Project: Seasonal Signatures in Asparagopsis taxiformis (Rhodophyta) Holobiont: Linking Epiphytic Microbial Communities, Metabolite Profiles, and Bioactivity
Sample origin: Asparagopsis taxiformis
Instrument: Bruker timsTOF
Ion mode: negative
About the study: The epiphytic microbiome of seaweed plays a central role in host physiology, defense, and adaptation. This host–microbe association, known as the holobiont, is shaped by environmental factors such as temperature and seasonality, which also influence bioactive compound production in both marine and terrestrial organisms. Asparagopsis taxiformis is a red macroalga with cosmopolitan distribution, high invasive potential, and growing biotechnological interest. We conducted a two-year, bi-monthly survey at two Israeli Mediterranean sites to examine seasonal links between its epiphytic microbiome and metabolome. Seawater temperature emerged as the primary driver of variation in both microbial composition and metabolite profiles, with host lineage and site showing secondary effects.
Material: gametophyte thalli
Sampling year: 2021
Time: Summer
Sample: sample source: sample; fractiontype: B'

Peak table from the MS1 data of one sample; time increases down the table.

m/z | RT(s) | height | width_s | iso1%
284.7410 | 353 | 1.6e3 | 11 | -
380.7150 | 353 | 1.4e3 | 5 | -
519.1442 | 354 | 1.6e3 | 4 | -
626.6475 | 354 | 1.4e3 | 10 | -
537.0496 | 356 | 2.0e3 | 4 | -
541.0461 | 356 | 1.5e3 | 4 | -
624.6488 | 356 | 1.2e3 | 9 | -
224.9164 | 359 | 2.0e3 | 16 | -
578.0350 | 360 | 3.1e3 | 5 | -
190.1004 | 360 | 3.0e3 | 7 | -
167.1078 | 360 | 2.0e3 | 4 | -
443.8446 | 360 | 1.8e3 | 4 | -
546.8272 | 361 | 1.4e3 | 9 | -
166.0513 | 362 | 2.9e3 | 8 | -
117.9288 | 363 | 1.3e3 | 8 | -
335.2234 | 365 | 3.3e3 | 15 | -
400.9800 | 365 | 2.2e3 | 5 | -
162.9015 | 366 | 2.0e3 | 72 | -
456.8345 | 366 | 1.2e3 | 22 | -
194.9062 | 366 | 1.2e3 | 9 | -
209.1551 | 367 | 2.9e3 | 11 | -
277.1450 | 368 | 3.2e3 | 6 | -
455.9312 | 368 | 1.7e3 | 4 | -
290.8481 | 369 | 2.7e3 | 88 | -
361.2424 | 369 | 2.6e3 | 12 | -
165.8947 | 369 | 1.4e3 | 14 | -
255.1605 | 370 | 2.3e3 | 8 | -
332.8387 | 370 | 2.3e3 | 74 | -
436.8048 | 371 | 1.7e3 | 38 | -
474.8416 | 374 | 2.8e3 | 5 | -
398.8102 | 374 | 2.5e3 | 79 | -
472.8437 | 375 | 2.5e3 | 5 | -
250.7540 | 375 | 1.9e3 | 25 | -
574.5007 | 376 | 2.6e3 | 10 | -
570.5056 | 376 | 2.6e3 | 8 | -
352.2137 | 377 | 2.7e3 | 5 | -
420.1047 | 377 | 2.2e3 | 4 | -
172.9107 | 379 | 2.4e3 | 17 | -
626.4963 | 380 | 2.8e3 | 4 | -
622.4998 | 380 | 2.5e3 | 4 | -
223.0288 | 381 | 2.8e3 | 5 | -
166.9578 | 381 | 1.8e3 | 45 | -
376.9077 | 381 | 1.1e3 | 9 | -
352.8634 | 382 | 1.5e3 | 16 | -
506.8325 | 384 | 2.8e3 | 23 | -
456.8347 | 384 | 1.6e3 | 8 | -
204.9136 | 385 | 3.2e3 | 79 | -
546.8255 | 385 | 1.7e3 | 19 | -
612.7974 | 385 | 1.4e3 | 10 | -
264.9088 | 386 | 1.8e3 | 49 | -
144.9757 | 386 | 1.8e3 | 12 | -
224.9160 | 386 | 1.5e3 | 14 | -
162.9603 | 387 | 2.8e3 | 76 | -
246.8986 | 387 | 1.2e3 | 4 | -
179.1079 | 388 | 3.1e3 | 7 | -
138.8752 | 388 | 1.5e3 | 10 | -
596.7472 | 391 | 2.8e3 | 14 | -
402.7602 | 392 | 3.1e3 | 6 | -
386.7465 | 392 | 2.8e3 | 6 | -
400.7621 | 392 | 2.7e3 | 5 | -
340.7421 | 392 | 2.6e3 | 5 | -
288.7383 | 392 | 2.4e3 | 59 | -
342.7390 | 392 | 2.4e3 | 6 | -
208.8295 | 392 | 1.5e3 | 46 | -
330.8408 | 393 | 2.3e3 | 76 | -
396.8123 | 393 | 2.1e3 | 80 | -
238.8921 | 393 | 1.3e3 | 9 | -
284.7421 | 395 | 2.9e3 | 49 | -
252.7519 | 395 | 2.2e3 | 43 | -
250.7537 | 395 | 2.2e3 | 11 | -
140.9196 | 395 | 1.8e3 | 7 | -
271.2282 | 398 | 3.0e3 | 7 | -
335.2235 | 398 | 1.7e3 | 10 | -
385.1664 | 400 | 2.9e3 | 8 | -
513.0785 | 401 | 2.8e3 | 13 | -
238.7542 | 402 | 2.6e3 | 7 | -
240.7518 | 402 | 2.0e3 | 5 | -
206.8314 | 402 | 1.9e3 | 39 | -
255.1611 | 405 | 3.0e3 | 6 | -
226.8311 | 406 | 2.2e3 | 5 | -
512.6847 | 408 | 2.8e3 | 4 | -
141.0171 | 408 | 2.2e3 | 92 | -
416.8427 | 409 | 2.4e3 | 73 | -
264.9087 | 410 | 1.3e3 | 19 | -
598.7635 | 411 | 2.8e3 | 8 | -
154.0639 | 411 | 2.7e3 | 4 | -
144.9756 | 411 | 1.6e3 | 6 | -
596.7646 | 411 | 1.3e3 | 5 | -
350.8709 | 412 | 2.8e3 | 30 | -
286.8911 | 412 | 1.7e3 | 16 | -
456.8349 | 412 | 1.6e3 | 19 | -
255.1971 | 412 | 1.4e3 | 4 | -
376.9076 | 412 | 1.3e3 | 26 | -
269.2131 | 413 | 3.1e3 | 9 | -
244.9062 | 413 | 3.1e3 | 68 | -
335.2234 | 413 | 2.4e3 | 8 | -
546.8260 | 413 | 1.5e3 | 22 | -
140.9785 | 414 | 2.9e3 | 74 | -
194.9063 | 414 | 1.5e3 | 7 | -
310.8782 | 416 | 2.6e3 | 82 | -
